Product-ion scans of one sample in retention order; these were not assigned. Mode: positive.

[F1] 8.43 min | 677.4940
<Mz>124.9991 155.0621 158.9613 184.0730 185.0768 199.0975 200.9538 226.9574 270.9869 336.9212 544.2693 675.4720 675.5161 677.4946</Mz>
<int>119 164 100 6982 349 116 1169 131 109 203 111 168 119 10000</int>

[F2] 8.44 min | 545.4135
<Mz>127.0382 155.0721 216.8999 216.9267 226.8760 235.1289 293.1365 419.2562 420.2699 477.3718 542.5615 543.3804 543.4158 545.4160</Mz>
<int>181 190 163 213 544 175 365 190 209 160 215 249 167 10000</int>

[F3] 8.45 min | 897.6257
<Mz>184.0733 226.9509 352.8997 357.2586 377.2829 420.8918 477.3178 488.8806 493.2577 505.1739 561.2389 624.5831 895.6946 897.6208</Mz>
<int>1190 1032 1353 489 518 533 499 676 454 444 444 435 682 10000</int>

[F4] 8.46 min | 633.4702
<Mz>104.1105 127.0335 155.0655 158.9644 171.0577 184.0743 216.0942 226.9501 294.8706 571.3668 572.3647 631.4556 631.6016 633.4707</Mz>
<int>131 139 83 110 146 537 94 293 91 91 86 234 96 10000</int>

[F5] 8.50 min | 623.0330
<Mz>331.9539 333.9460 351.9593 353.9620 393.9707 413.9848 415.9692 455.9795 475.9929 477.9788 540.0040 558.0220 621.4455 623.0341</Mz>
<int>2000 1036 917 1033 2389 1021 2116 1029 3288 4000 10000 4107 1098 7804</int>

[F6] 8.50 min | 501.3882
<Mz>119.0899 147.0092 155.0652 158.9676 184.8904 201.9498 226.9535 249.1153 252.8776 345.2059 375.2331 499.3741 499.4726 501.3893</Mz>
<int>340 303 331 1268 1290 340 1187 335 439 439 575 498 389 10000</int>

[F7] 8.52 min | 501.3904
<Mz>111.0433 158.9623 184.8892 185.8911 226.9472 249.1085 252.8529 252.8846 262.1216 375.2444 498.3857 498.5025 499.3901 501.3871</Mz>
<int>435 2520 2069 599 2003 1007 626 430 485 430 659 468 512 10000</int>

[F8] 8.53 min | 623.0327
<Mz>269.9388 287.9558 289.9444 331.9532 351.9581 393.9668 413.9756 415.9682 455.9835 475.9962 477.9808 540.0090 558.0180 623.0292</Mz>
<int>1522 1024 1052 1360 959 4190 1913 1015 2486 1527 3486 10000 3254 6847</int>

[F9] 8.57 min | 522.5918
<Mz>184.0730 184.8795 252.8758 268.2917 268.3170 269.2998 270.3130 296.3276 297.3328 298.3059 298.3457 519.3817 520.4118 522.5945</Mz>
<int>163 128 151 363 263 201 376 202 150 247 303 322 221 10000</int>

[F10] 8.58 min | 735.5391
<Mz>124.0663 158.9644 184.0730 185.0720 200.9503 226.9533 244.9868 270.9646 341.3146 422.8841 675.5072 733.5133 733.5526 735.5330</Mz>
<int>315 306 10000 779 609 1045 234 309 231 231 248 375 476 8677</int>

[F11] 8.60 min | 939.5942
<Mz>158.9650 184.0701 200.9348 226.9470 294.9401 336.9202 462.8804 591.4323 661.4092 807.6287 937.5815 937.6997 937.7535 939.5927</Mz>
<int>213 150 341 353 141 151 182 141 221 159 277 157 147 10000</int>

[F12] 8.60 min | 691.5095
<Mz>104.1021 151.0727 171.0671 184.0732 185.0767 200.9473 216.9246 218.9144 226.9484 307.1516 480.3364 689.5160 689.5425 691.5074</Mz>
<int>176 169 211 10000 693 365 724 181 304 148 187 218 264 5488</int>

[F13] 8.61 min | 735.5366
<Mz>158.9666 184.0332 184.0730 185.0806 200.9511 216.9248 226.9134 226.9503 237.1521 263.1676 394.7879 679.4705 733.5097 735.5397</Mz>
<int>294 657 8315 594 1459 392 329 586 287 218 237 234 316 10000</int>

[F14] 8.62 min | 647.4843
<Mz>174.9513 179.0753 184.0713 200.9550 211.0604 275.2013 319.1932 533.3704 545.3951 558.3944 645.3863 645.4448 645.4796 647.4852</Mz>
<int>310 201 235 576 207 196 278 201 196 220 205 440 687 10000</int>

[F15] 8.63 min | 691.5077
<Mz>98.9830 158.9434 158.9637 184.0725 185.0715 200.9500 216.9247 226.8767 226.9513 321.1649 363.1936 381.2393 689.4963 691.5100</Mz>
<int>171 190 492 10000 601 357 414 219 642 276 179 173 462 9717</int>

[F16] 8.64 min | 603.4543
<Mz>159.1071 171.0503 200.9458 215.0878 328.8940 461.3636 477.3370 503.3709 570.5192 600.4255 601.4006 601.4565 601.5508 603.4579</Mz>
<int>204 204 432 215 204 309 215 307 362 197 419 436 212 10000</int>

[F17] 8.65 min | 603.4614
<Mz>184.0763 187.0945 200.9555 215.0878 216.9177 223.1273 265.1367 446.3319 463.3021 503.3737 601.3867 601.4395 601.5085 603.4589</Mz>
<int>160 174 408 181 172 166 170 207 160 160 281 732 215 10000</int>

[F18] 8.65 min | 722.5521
<Mz>158.9619 174.9499 184.0759 200.9166 200.9518 216.9234 226.9480 242.9333 244.9804 685.4012 719.5042 720.5170 720.6302 722.5496</Mz>
<int>643 648 4792 518 1019 659 575 606 732 554 836 883 737 10000</int>

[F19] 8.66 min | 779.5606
<Mz>146.9802 158.9644 174.9510 184.0734 200.9476 226.9401 226.9624 292.1921 441.2991 442.3025 599.4982 776.5405 777.5331 779.5631</Mz>
<int>2520 1139 1274 7065 2067 793 811 751 2443 775 1644 1016 1145 10000</int>

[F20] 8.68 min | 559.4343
<Mz>127.0382 158.9602 200.9485 216.9280 218.9099 226.9512 242.8543 247.1975 291.1978 333.1619 433.2686 557.3879 557.4518 559.4304</Mz>
<int>380 711 338 449 286 591 283 283 253 310 313 615 524 10000</int>

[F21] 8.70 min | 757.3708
<Mz>184.0272 184.0730 226.9501 349.2159 350.2081 351.1879 351.2259 429.1372 431.1404 433.1523 754.3699 755.2884 755.3698 757.3676</Mz>
<int>512 10000 713 1635 566 404 458 575 1956 444 758 864 3496 6440</int>

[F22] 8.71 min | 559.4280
<Mz>111.0472 126.0265 158.9647 200.9524 216.9213 219.0707 226.9484 237.1133 252.8773 335.2399 529.3820 541.4351 556.5981 557.4537</Mz>
<int>1814 1296 3000 5146 4795 1463 10000 1444 1407 1425 1870 2018 1351 5571</int>

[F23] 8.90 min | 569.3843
<Mz>158.9640 184.8856 200.9452 216.9180 226.9469 227.9585 239.0834 284.2967 311.2863 401.1980 566.5605 567.4545 567.5568 569.3790</Mz>
<int>2020 263 339 333 2031 240 266 307 260 591 1117 304 504 10000</int>

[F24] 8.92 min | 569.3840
<Mz>158.9631 184.8892 200.9546 226.9512 227.9531 324.9693 329.1551 401.1926 499.3760 535.3452 566.5723 567.4097 567.5626 569.3841</Mz>
<int>2380 437 535 3040 887 388 410 1093 669 352 1177 615 1039 10000</int>

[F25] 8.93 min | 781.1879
<Mz>146.9814 167.0592 200.9542 226.9503 246.9992 285.0142 299.0482 300.0508 301.0549 355.0661 356.0795 357.0592 371.1093 781.1868</Mz>
<int>231 241 201 139 129 159 132 175 172 224 128 333 133 10000</int>

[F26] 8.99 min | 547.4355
<Mz>216.9228 226.9460 252.8734 298.3476 485.3651 544.2695 544.3680 544.4466 545.2742 545.3127 545.3625 545.4485 547.4348</Mz>
<int>1428 1626 1034 3706 801 1708 871 1231 1498 1185 2603 7388 10000</int>

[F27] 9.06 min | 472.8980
<Mz>120.9861 135.0016 200.9525 470.3268 471.3736</Mz>
<int>391 1587 10000 737 1274</int>

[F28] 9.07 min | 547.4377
<Mz>184.8868 216.9221 226.9452 298.3423 544.2195 544.3901 544.4357 544.5017 545.2213 545.2623 545.3730 545.4478 545.5166 547.4304</Mz>
<int>1097 3054 1071 2886 787 787 982 885 876 787 1716 3928 850 10000</int>

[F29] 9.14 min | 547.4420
<Mz>158.9691 184.8957 204.9957 207.0060 216.9185 226.8773 270.2423 298.3380 544.2476 544.5757 545.2686 545.3649 545.4586 547.4425</Mz>
<int>1641 2380 1340 1340 1993 2134 3315 3369 1393 1676 2117 3210 9595 10000</int>

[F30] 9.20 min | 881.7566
<Mz>270.9916 577.4985 578.5067 599.4918 600.5253 601.4178 603.4590 603.5159 625.4863 625.5313 795.6120 878.6861 879.6693 881.7521</Mz>
<int>406 1229 437 1543 876 412 437 493 633 610 350 426 454 10000</int>

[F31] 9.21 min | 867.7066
<Mz>184.0703 226.9528 293.1968 298.8765 321.2442 587.4651 613.4837 643.4814 863.5114 864.5309 864.6033 865.6360 865.6898 867.7137</Mz>
<int>2438 1060 1039 764 1533 1357 1738 876 1074 1223 848 1335 2219 10000</int>

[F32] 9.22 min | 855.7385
<Mz>184.0716 551.5010 552.5217 573.4854 574.4771 577.5212 578.5219 599.4275 599.5077 600.5221 852.6872 853.5571 853.6840 855.7324</Mz>
<int>1503 981 420 1180 483 1552 930 660 1996 525 614 476 962 10000</int>

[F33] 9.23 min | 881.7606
<Mz>239.2364 577.4817 577.5257 578.4966 578.5366 599.4390 599.5065 600.4836 625.4674 795.6111 879.5952 879.6525 879.7072 881.7524</Mz>
<int>773 933 1144 803 782 1050 1771 635 639 622 873 807 981 10000</int>

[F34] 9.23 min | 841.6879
<Mz>184.0685 226.9523 293.2033 294.2155 321.2263 362.9187 585.4469 588.4552 613.4849 762.5928 838.5900 838.6474 839.6492 841.6946</Mz>
<int>881 2123 1030 967 944 743 1167 972 933 801 847 875 2952 10000</int>

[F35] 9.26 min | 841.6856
<Mz>158.9647 226.9507 293.1977 294.9383 430.9225 559.4258 585.4551 586.4582 587.4785 613.4501 838.6627 839.5702 839.6660 841.6860</Mz>
<int>989 5918 1527 817 1016 936 909 764 1633 909 1096 930 2019 10000</int>

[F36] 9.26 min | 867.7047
<Mz>158.9611 200.9567 226.9497 293.1948 317.2017 585.4584 613.4731 643.4857 864.5257 864.5767 864.6588 865.5302 865.6938 867.7079</Mz>
<int>625 691 1766 800 1016 805 709 601 607 938 1268 944 1172 10000</int>

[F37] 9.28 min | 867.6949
<Mz>135.1144 158.9498 165.1617 200.9562 226.9509 293.2029 317.2061 319.2263 362.9081 395.9090 585.4345 613.4742 865.6478 867.6990</Mz>
<int>787 978 840 810 2375 917 1650 1069 802 909 1016 1093 1986 10000</int>

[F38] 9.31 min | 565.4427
<Mz>158.9632 216.9241 226.9505 235.1216 248.2388 294.9421 311.2930 362.9262 499.3640 499.3968 562.4711 563.4148 563.4659 565.4415</Mz>
<int>5693 463 10000 518 511 511 536 700 695 566 518 1389 1979 6704</int>

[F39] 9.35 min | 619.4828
<Mz>331.9333 331.9559 415.9745 455.9922 475.9888 477.9848 517.3834 517.4141 539.9515 540.0073 558.0212 616.4728 617.4086 617.5037</Mz>
<int>3164 2401 2196 2074 2729 2947 1937 1624 3069 10000 3958 2566 1992 6792</int>

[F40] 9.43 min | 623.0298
<Mz>200.9514 209.1055 216.9182 223.1233 226.9497 415.9698 477.9971 519.4082 539.9985 553.4078 619.4967 620.4983 621.4861 623.0297</Mz>
<int>1471 1050 4657 1453 3665 1162 1527 1059 5060 1115 3045 2353 3993 10000</int>

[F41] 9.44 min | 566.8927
<Mz>154.0605 158.9577 226.8932 226.9200 226.9510 227.9736 294.9478 297.0072 310.3136 311.2946 457.2406 565.3867</Mz>
<int>526 4448 742 1593 10000 557 828 541 580 1083 727 727</int>

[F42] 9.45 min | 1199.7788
<Mz>158.9653 226.9504 227.9412 266.9738 327.2212 352.8944 362.9270 420.8988 430.9343 541.9530 731.4299 894.6808 1197.7731 1199.7843</Mz>
<int>258 2025 255 233 233 316 342 268 284 236 268 220 794 10000</int>

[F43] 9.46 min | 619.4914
<Mz>351.9558 389.3400 393.9589 413.9646 455.9766 457.9794 475.9959 477.9748 517.4307 540.0067 557.9943 558.0295 617.5209 619.4949</Mz>
<int>2183 2559 5200 2817 2898 2202 2600 2242 2500 10000 3174 2976 6328 7144</int>

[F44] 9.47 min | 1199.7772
<Mz>158.9606 216.9132 218.9246 226.9491 732.3735 855.6905 937.7756 1199.7778</Mz>
<int>235 173 159 711 180 162 164 10000</int>

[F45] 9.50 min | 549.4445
<Mz>108.0860 158.9622 171.1217 189.0117 226.9396 298.3415 305.1387 317.2826 431.3736 544.3275 546.4667 547.4224 547.4616 549.4366</Mz>
<int>1689 2546 1573 1620 2454 3311 2198 1736 1620 1898 2384 3818 5879 10000</int>

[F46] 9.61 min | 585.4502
<Mz>107.9619 158.9679 216.9273 226.9471 333.1646 511.3828 529.2941 529.3829 530.3641 582.5798 583.4687 583.4977 583.6036 585.4485</Mz>
<int>427 399 565 356 403 383 510 944 383 407 597 660 537 10000</int>

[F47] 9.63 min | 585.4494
<Mz>120.9910 158.9624 213.0277 216.9292 226.9017 226.9526 243.9416 247.0925 333.1729 529.3843 583.3948 583.4905 583.6037 585.4475</Mz>
<int>284 267 302 404 271 497 545 271 295 843 291 648 315 10000</int>

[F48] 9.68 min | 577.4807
<Mz>135.0035 231.2120 556.4095 574.4625 574.5075 575.0809 575.4474 577.4781</Mz>
<int>1459 540 651 526 748 562 3206 10000</int>

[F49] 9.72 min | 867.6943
<Mz>200.9533 226.9215 226.9516 300.2695 309.1714 362.9242 391.2798 521.4572 549.4880 585.4461 612.4197 728.6147 863.6515 865.6752</Mz>
<int>2732 1720 10000 1806 1656 2623 1742 1656 1806 2107 1656 1678 2623 9356</int>

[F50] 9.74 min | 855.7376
<Mz>158.9544 226.9573 378.9110 526.2304 526.2640 527.2474 551.5128 573.4651 577.5276 599.4642 599.4993 601.4711 853.6942 855.7267</Mz>
<int>851 1626 1064 995 1489 942 1261 1178 798 1254 1398 828 1824 10000</int>

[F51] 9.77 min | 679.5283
<Mz>135.0007 200.9520 216.9209 226.9460 270.9756 309.1577 336.9297 676.5593 677.3489 677.4428 677.4832 677.5273 677.5999 679.5209</Mz>
<int>526 3044 455 1281 782 712 526 446 579 655 698 1542 583 10000</int>

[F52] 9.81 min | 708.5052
<Mz>439.1823 439.2091 495.1537 495.2590 496.2625 551.2512 551.3223 552.3243 607.3347 607.3896 608.3906 639.4982 663.4487 664.4549</Mz>
<int>1310 2905 1650 10000 3525 1948 8687 3472 1888 9038 3223 1212 5078 2729</int>

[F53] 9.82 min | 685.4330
<Mz>685.4332</Mz>
<int>10000</int>

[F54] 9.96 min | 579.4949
<Mz>135.0024 576.3500 576.5062 577.4788</Mz>
<int>2830 1490 2506 10000</int>

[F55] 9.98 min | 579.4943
<Mz>135.0112 576.4705 576.5287 577.3528 577.4826 579.4935</Mz>
<int>382 485 689 528 2197 10000</int>

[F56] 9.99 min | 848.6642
<Mz>158.9362 200.9540 216.9130 226.9564 237.1467 251.1194 349.2379 485.2886 782.5752 845.4908 845.6186 846.6086 846.7100 848.6586</Mz>
<int>493 345 393 762 302 310 278 270 286 270 357 341 623 10000</int>

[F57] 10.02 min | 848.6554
<Mz>203.0166 226.9497 249.1430 269.1446 437.2811 439.1397 461.3179 527.4173 593.4196 844.6383 845.5681 845.7050 846.6569 848.6564</Mz>
<int>214 460 177 177 198 195 195 177 193 203 304 333 327 10000</int>

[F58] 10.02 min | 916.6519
<Mz>135.1160 158.9636 226.9479 365.2281 848.6566 849.5158 849.6608 850.5906 850.6627 855.7350 856.6564 912.7208 913.6925 914.7526</Mz>
<int>518 1097 496 468 10000 573 6865 463 3213 1158 507 706 1687 739</int>

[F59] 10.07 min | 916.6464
<Mz>226.9233 226.9567 335.2093 848.4689 848.6628 849.5038 849.6649 850.6717 855.7401 870.6204 912.7194 913.6834 913.7540 914.7473</Mz>
<int>620 567 620 986 10000 915 7090 3035 720 656 1322 797 921 956</int>

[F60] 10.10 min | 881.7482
<Mz>135.1173 140.1169 146.9771 226.9441 335.2184 336.9229 577.5208 599.4928 611.4470 627.4962 815.5051 823.6478 879.6412 881.7400</Mz>
<int>1022 734 798 1022 870 910 1046 2091 734 814 878 814 718 10000</int>

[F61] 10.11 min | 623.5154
<Mz>158.9590 226.9521 311.9428 340.3631 373.9525 393.9781 476.0012 477.9846 540.0051 557.9978 621.5171 621.8502 621.9133 623.5211</Mz>
<int>1376 4424 1769 1672 1388 3392 2041 5297 7693 1229 3884 2224 2496 10000</int>

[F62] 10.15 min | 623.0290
<Mz>216.9211 226.9496 311.2780 311.3066 395.2730 477.9919 540.0017 541.0106 558.0182 619.5052 620.4420 621.3718 621.5035 623.0283</Mz>
<int>2709 4578 1436 1287 1098 1951 6123 2100 1233 1653 1152 1111 10000 8860</int>

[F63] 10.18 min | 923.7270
<Mz>226.9455 551.4696 577.5079 599.5183 601.5074 671.5251 854.5081 854.6733 855.7418 856.7063 856.7548 857.7319 921.7005 921.7666</Mz>
<int>1494 776 790 862 704 912 682 2729 10000 3188 5566 1760 690 740</int>

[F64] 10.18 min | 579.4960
<Mz>172.9804 175.0309 360.2926 576.4612 577.5179 579.4924</Mz>
<int>321 308 343 423 445 10000</int>

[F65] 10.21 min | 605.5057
<Mz>134.9898 158.9639 200.9291 200.9564 226.9457 336.9246 603.5417 605.5021</Mz>
<int>828 519 483 1931 750 583 2024 10000</int>

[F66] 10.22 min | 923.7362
<Mz>107.0887 216.9173 226.9500 447.9413 552.5008 641.4986 854.6457 854.6944 855.5770 855.7390 856.7474 857.7254 857.7624 923.7296</Mz>
<int>589 601 1124 660 672 654 1195 1450 1492 10000 4268 1052 1249 1641</int>

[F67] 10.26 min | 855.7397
<Mz>121.0996 177.0556 226.9537 312.0387 551.4982 573.4784 577.5218 578.5181 599.4738 600.4691 631.4626 853.6362 853.6825 855.7375</Mz>
<int>613 621 903 644 1328 872 2122 801 1689 998 652 1131 778 10000</int>

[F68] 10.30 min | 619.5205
<Mz>332.9934 351.9621 353.9616 413.9794 455.9937 457.9829 477.9899 478.9920 539.9918 616.5112 617.4302 617.4905 617.5517 619.5156</Mz>
<int>667 1165 757 750 841 705 1545 822 2412 938 673 1016 1416 10000</int>

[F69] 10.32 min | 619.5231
<Mz>250.0595 287.9380 331.9059 351.9429 393.9579 415.9695 477.9749 539.9678 540.0098 558.0054 616.5170 617.4967 617.5460 619.5220</Mz>
<int>585 608 551 527 608 643 1216 1315 2537 1582 695 1454 2114 10000</int>

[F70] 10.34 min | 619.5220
<Mz>289.9422 351.9555 393.9531 415.9499 455.9748 456.0193 477.9561 477.9888 539.9337 540.0056 558.0108 616.5505 617.4941 617.5549</Mz>
<int>2922 2359 5126 2435 3000 2590 3332 3742 2742 10000 4485 3639 4741 2512</int>

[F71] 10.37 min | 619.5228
<Mz>290.9351 351.9722 352.9357 373.9648 393.9440 455.9880 475.9807 477.9727 540.0101 557.9833 616.5258 617.4377 617.5027 619.5262</Mz>
<int>1025 1270 977 1306 989 2185 1892 4028 5898 1758 1697 1221 4138 10000</int>

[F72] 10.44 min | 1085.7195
<Mz>158.9651 226.9481 272.0461 286.1513 362.9261 363.9362 472.9075 881.6470 881.7360 881.7824</Mz>
<int>5527 10000 544 469 462 490 523 632 1318 972</int>

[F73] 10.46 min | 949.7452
<Mz>226.9568 313.2816 336.9265 472.8986 561.4282 599.5017 600.5050 881.6254 881.7587 882.7602 883.7260 883.7617 946.7810 947.7711</Mz>
<int>1326 596 880 752 723 950 865 880 10000 5122 958 1156 624 1213</int>

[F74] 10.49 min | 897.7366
<Mz>139.0376 226.9493 319.2177 321.2367 349.2389 377.2673 599.5106 613.4811 639.4946 894.6400 895.6340 895.6811 895.7330 897.7341</Mz>
<int>729 1115 1414 1582 1775 872 1009 1146 766 772 1227 2080 4321 10000</int>

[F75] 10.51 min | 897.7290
<Mz>200.9434 226.9464 241.1453 319.2188 349.2343 351.2274 430.8871 483.3662 615.4940 641.4858 831.5059 894.7033 895.7368 897.7323</Mz>
<int>822 1709 734 2583 1782 748 1100 756 822 770 969 1791 4277 10000</int>

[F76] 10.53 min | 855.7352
<Mz>151.1458 226.9536 294.9407 319.2243 336.9244 573.4538 574.4894 577.4172 577.4838 577.5220 599.5083 756.5990 853.7076 855.7431</Mz>
<int>798 1366 873 664 634 1261 903 649 948 1030 1858 612 1448 10000</int>

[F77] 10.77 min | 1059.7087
<Mz>158.9625 197.9766 226.9489 227.9603 239.2348 243.9506 362.9221 719.8636 855.7209 922.7196 923.7880 993.5172</Mz>
<int>7300 575 10000 802 600 729 932 826 1742 616 754 551</int>

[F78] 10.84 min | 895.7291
<Mz>216.9241 226.9458 279.2275 319.2135 347.2544 349.2236 577.4866 613.4709 639.4881 641.5002 823.6838 892.7047 893.7246 895.7305</Mz>
<int>762 1641 784 1771 878 1262 1088 2032 1082 965 1030 834 900 10000</int>

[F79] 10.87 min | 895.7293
<Mz>135.1158 158.9597 226.9540 293.2091 319.1811 319.2165 321.2363 611.4632 613.4999 615.5045 641.5137 892.6731 893.7383 895.7338</Mz>
<int>693 1106 2412 848 1327 1475 863 723 745 811 952 789 826 10000</int>

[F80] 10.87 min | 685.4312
<Mz>106.9668 158.9620 226.9454 317.2093 327.2442 617.5163 619.5198 620.5366 682.6008 683.4261 683.5972 685.4352</Mz>
<int>542 864 643 589 468 522 1981 616 923 536 857 10000</int>

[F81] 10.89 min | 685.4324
<Mz>167.0727 226.9372 317.2073 517.4385 603.3216 619.5241 685.4360</Mz>
<int>749 527 806 444 425 1194 10000</int>

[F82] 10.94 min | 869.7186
<Mz>226.9500 291.2024 293.2109 319.2265 347.1870 430.9178 585.4646 587.4665 613.4998 616.4824 641.4898 867.6234 867.6828 869.7239</Mz>
<int>2607 784 883 1209 758 693 804 1098 667 765 778 739 830 10000</int>

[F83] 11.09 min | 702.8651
<Mz>122.0962 158.9658 159.9630 226.9505 227.9559 268.9430 331.2314 335.1781 362.8956 362.9226 430.9146 699.6000</Mz>
<int>330 1516 417 10000 746 307 307 1951 549 1067 398 334</int>

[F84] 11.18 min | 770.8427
<Mz>158.9612 180.0984 184.0639 195.0820 226.9109 226.9487 227.9344 294.9196 294.9466 362.9221 363.9008 430.9100 767.6229 768.6238</Mz>
<int>1492 345 350 350 812 10000 359 532 1448 1595 374 1132 418 537</int>

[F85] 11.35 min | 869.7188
<Mz>158.9534 226.9491 291.1653 291.1952 293.1483 319.2211 544.4373 549.4935 585.4518 587.4309 613.4840 867.6083 867.7059 869.7195</Mz>
<int>623 3379 623 983 684 770 776 629 928 605 1777 989 2200 10000</int>

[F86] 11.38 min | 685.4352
<Mz>95.0816 226.9382 278.1747 319.1854 683.4478 683.5710 683.6402 685.4297</Mz>
<int>594 932 580 565 660 631 675 10000</int>

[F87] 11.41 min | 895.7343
<Mz>291.1761 319.2207 527.8517 587.4678 611.4570 613.4376 613.4709 640.4968 641.4735 757.5237 824.6167 825.7017 893.7307 895.7285</Mz>
<int>794 1575 471 660 478 774 1137 720 545 626 525 511 1420 10000</int>

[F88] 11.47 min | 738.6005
<Mz>135.0063 158.9552 158.9775 200.9411 207.1126 226.9518 294.9193 670.4590 670.5260 670.6137 671.5154 671.6095 672.6107 735.6281</Mz>
<int>557 380 376 335 308 1177 303 584 1132 10000 661 5322 1127 453</int>

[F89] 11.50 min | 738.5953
<Mz>158.9640 226.9421 265.9578 362.9194 421.3042 471.2111 480.4507 670.3994 670.4883 670.6163 671.6146 672.5782 672.6251</Mz>
<int>784 485 286 307 286 282 282 464 1078 10000 5298 440 668</int>

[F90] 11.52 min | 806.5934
<Mz>146.9839 226.9566 299.1338 321.2015 430.8635 514.9637 670.3781 670.5214 670.6093 671.4857 671.5753 671.6213 672.5610 672.6231</Mz>
<int>714 1848 499 538 480 525 506 1997 10000 551 2400 3489 1018 1764</int>

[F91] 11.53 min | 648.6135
<Mz>158.9597 226.9031 226.9501 243.9442 252.2669 253.2701 263.9647 264.1390 264.1866 264.2698 265.2707 282.2759 645.5977 646.5963</Mz>
<int>1058 488 956 1273 1476 919 488 526 665 10000 2451 3135 1020 621</int>

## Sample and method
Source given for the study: animalia
Mass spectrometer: maXis
Preparation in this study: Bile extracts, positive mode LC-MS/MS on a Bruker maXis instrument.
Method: positive mode LC-MS/MS, maXis
Material: bile
Dataset: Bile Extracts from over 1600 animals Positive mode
